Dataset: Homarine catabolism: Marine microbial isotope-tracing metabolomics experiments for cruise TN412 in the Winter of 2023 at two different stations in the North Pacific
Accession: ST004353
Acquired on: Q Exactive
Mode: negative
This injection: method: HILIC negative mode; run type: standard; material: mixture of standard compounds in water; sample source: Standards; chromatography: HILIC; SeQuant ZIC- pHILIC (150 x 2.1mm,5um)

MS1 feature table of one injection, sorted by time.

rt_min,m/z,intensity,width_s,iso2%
22.59,119.048,6.6e4,20,-
22.59,258.100,6.0e4,5,-
22.59,122.054,5.4e4,29,-
22.59,224.094,4.7e4,21,-
22.61,171.067,4.8e5,21,-
22.61,198.078,2.0e5,21,-
22.61,201.078,2.0e5,22,-
22.61,134.071,1.9e5,26,-
22.61,156.056,1.4e5,19,-
22.61,108.038,1.4e5,22,-
22.61,183.067,1.3e5,21,-
22.61,162.078,1.3e5,13,-
22.61,107.037,1.2e5,10,-
22.61,199.062,1.1e5,38,-
22.61,61.036,8.0e4,39,-
22.61,163.050,7.5e4,17,-
22.61,148.062,7.3e4,22,-
22.61,229.084,7.3e4,21,-
22.61,215.094,6.5e4,16,-
22.61,116.034,6.4e4,20,-
22.61,240.089,6.0e4,19,-
22.61,160.070,5.5e4,25,-
22.61,158.054,5.4e4,18,-
22.61,137.071,5.4e4,18,-
22.61,231.100,5.3e4,8,-
22.61,223.073,4.8e4,13,-
22.62,186.078,3.0e5,20,-
22.62,144.056,2.8e5,21,-
22.62,138.030,2.0e5,6,-
22.62,185.083,1.4e5,18,-
22.62,115.029,1.3e5,30,-
22.62,158.071,1.1e5,15,-
22.62,143.035,1.0e5,28,-
22.62,211.073,7.4e4,18,-
22.62,93.019,7.4e4,37,-
22.62,108.032,7.2e4,5,-
22.62,123.067,6.7e4,72,-
22.62,174.041,6.4e4,22,-
22.62,263.912,6.1e4,14,-
22.62,119.043,6.0e4,29,-
22.62,106.016,5.6e4,45,-
22.62,149.082,5.5e4,26,-
22.62,190.081,5.5e4,7,-
22.62,77.013,5.4e4,22,-
22.62,215.068,5.3e4,22,-
22.62,126.066,5.2e4,9,-
22.62,139.014,4.9e4,10,-
22.64,95.060,9.0e4,24,-
22.64,89.023,7.5e4,33,-
22.64,129.045,6.0e4,18,-
22.64,188.082,5.4e4,21,-
22.64,111.936,5.1e4,11,-
22.64,197.083,4.7e4,18,-
22.67,108.056,1.9e5,30,-
22.67,139.061,6.2e4,31,-
22.67,207.052,5.7e4,20,-
22.70,166.952,6.1e4,26,-
22.72,170.046,7.4e4,19,-
22.72,239.105,7.2e4,14,-
22.72,218.104,6.6e4,24,-
22.72,259.095,5.9e4,19,-
22.72,149.071,5.2e4,25,-
22.73,67.029,3.1e5,34,-
22.73,89.013,2.8e5,31,-
22.73,139.050,2.7e5,29,-
22.73,202.073,2.5e5,30,-
22.73,190.073,2.0e5,22,-
22.73,173.082,1.7e5,28,-
22.73,151.062,1.5e5,21,-
22.73,159.030,1.3e5,19,-
22.73,135.067,1.2e5,27,-
22.73,147.055,1.2e5,14,-
22.73,162.030,1.1e5,20,-
22.73,218.068,9.3e4,31,-
22.73,219.088,8.6e4,29,-
22.73,199.073,7.1e4,26,-
22.73,64.018,6.4e4,22,-
22.73,255.100,6.3e4,22,-
22.73,209.067,5.4e4,26,-
22.73,80.024,5.0e4,16,-
22.75,96.056,2.4e5,22,-
22.75,79.029,1.9e5,21,-
22.75,137.046,1.8e5,27,-
22.75,160.062,1.5e5,20,-
22.75,61.003,1.3e5,6,-
22.75,158.046,1.2e5,20,-
22.75,178.073,7.5e4,29,-
22.75,143.045,6.9e4,10,-
22.75,186.067,6.7e4,35,-
22.75,201.089,6.2e4,11,-
22.75,179.941,5.4e4,9,-
22.75,242.105,5.0e4,10,-
22.75,195.052,4.8e4,14,-
22.75,213.088,4.8e4,9,-
22.77,126.038,4.7e4,8,-
22.78,157.011,4.7e4,13,-
22.80,121.028,9.5e4,8,-
22.80,231.088,5.6e4,8,-
22.81,73.016,3.1e5,7,-
22.83,116.024,3.3e5,30,-
22.83,116.034,9.7e4,13,-
22.83,164.065,8.2e4,108,-
22.83,241.084,7.9e4,36,-
22.83,61.027,7.8e4,64,-
22.83,108.027,5.7e4,29,-
22.84,146.071,2.4e5,22,-
22.84,127.050,2.2e5,32,-
22.84,117.020,2.0e5,19,-
22.84,176.082,1.1e5,21,-
22.84,164.082,1.1e5,29,-
22.84,230.068,7.6e4,25,-
22.84,244.084,6.6e4,29,-
22.84,152.082,6.6e4,26,-
22.84,151.070,5.6e4,18,-
22.84,142.061,5.0e4,31,-
22.84,166.025,4.6e4,4,-
22.86,188.093,5.2e4,13,-
22.88,61.004,6.6e4,12,-
22.91,116.927,4.8e5,71,-
22.91,61.017,3.6e5,15,-
22.91,134.894,2.6e5,12,-
22.94,118.004,7.0e4,32,-
22.94,176.065,5.2e4,27,-
22.95,117.019,1.6e5,9,-
22.95,115.050,8.5e4,22,-
22.95,66.017,7.9e4,30,-
22.97,242.105,4.8e4,10,-
22.98,192.077,8.3e4,8,-
22.98,165.066,5.0e4,5,-
22.98,123.067,4.8e4,7,-
23.04,264.412,5.8e4,7,-
23.11,263.912,7.2e4,26,-
23.11,151.070,4.8e4,15,-
23.12,146.046,6.3e4,49,-
23.12,187.930,5.5e4,16,-
23.12,272.924,4.9e4,10,-
23.12,145.040,4.9e4,14,-
23.12,61.004,4.8e4,11,-
23.14,92.049,1.5e5,29,-
23.14,61.027,6.5e4,18,-
23.14,271.900,5.9e4,16,-
23.14,250.922,5.0e4,32,-
23.14,157.011,4.9e4,16,-
23.15,112.998,7.2e4,24,-
23.15,153.041,5.2e4,14,-
23.17,96.008,3.4e5,17,-
23.17,87.044,2.9e5,247,-
23.17,96.019,9.7e4,8,-
23.17,68.024,5.4e4,15,-
23.18,148.062,6.3e4,11,-
23.18,93.019,5.7e4,11,-
23.18,126.038,5.1e4,20,-
23.18,174.030,4.8e4,16,-
23.18,212.018,4.7e4,15,-
23.18,176.065,4.7e4,15,-
23.20,85.040,1.1e5,25,-
23.20,99.925,5.3e4,10,-
23.20,190.081,5.0e4,8,-
23.21,246.100,6.8e4,64,-
23.21,83.993,5.4e4,30,-
23.21,241.084,5.3e4,16,-
23.21,161.035,4.8e4,33,-
23.21,240.089,4.7e4,17,-
23.24,117.020,1.7e5,8,-
23.24,214.080,1.4e5,47,-
23.24,188.046,7.2e4,23,-
23.24,102.988,6.8e4,14,-
23.26,61.017,2.0e5,9,-
23.26,210.059,1.5e5,20,-
23.26,211.912,5.9e4,8,-
23.26,208.072,5.3e4,7,-
23.26,195.088,5.3e4,17,-
23.26,165.066,5.1e4,14,-
23.26,129.055,4.9e4,17,-
23.27,135.982,5.4e4,19,-
23.29,134.894,3.0e5,4,-
23.29,174.940,1.1e5,11,-
23.29,263.912,9.0e4,6,-
23.29,144.019,7.8e4,46,-
23.29,207.953,7.2e4,28,-
23.29,176.082,6.6e4,32,-
23.29,77.013,4.7e4,23,-
23.31,134.981,2.7e5,96,-
23.31,133.984,2.6e5,103,-
23.31,61.036,8.6e4,17,-
23.31,124.002,6.9e4,28,-
23.31,250.922,5.6e4,18,-
23.31,68.995,5.0e4,12,-
23.32,98.035,3.0e5,36,-
23.32,89.013,2.6e5,15,-
23.32,80.013,5.2e4,6,-
23.32,211.062,5.2e4,10,-
23.32,99.008,4.8e4,24,-
23.34,117.020,1.5e5,9,-
23.34,164.057,6.7e4,27,-
23.34,151.070,5.7e4,22,-
23.35,110.037,5.1e4,20,-
23.37,214.080,1.2e5,20,-
23.40,97.003,1.9e5,25,-
23.40,233.068,5.8e4,28,-
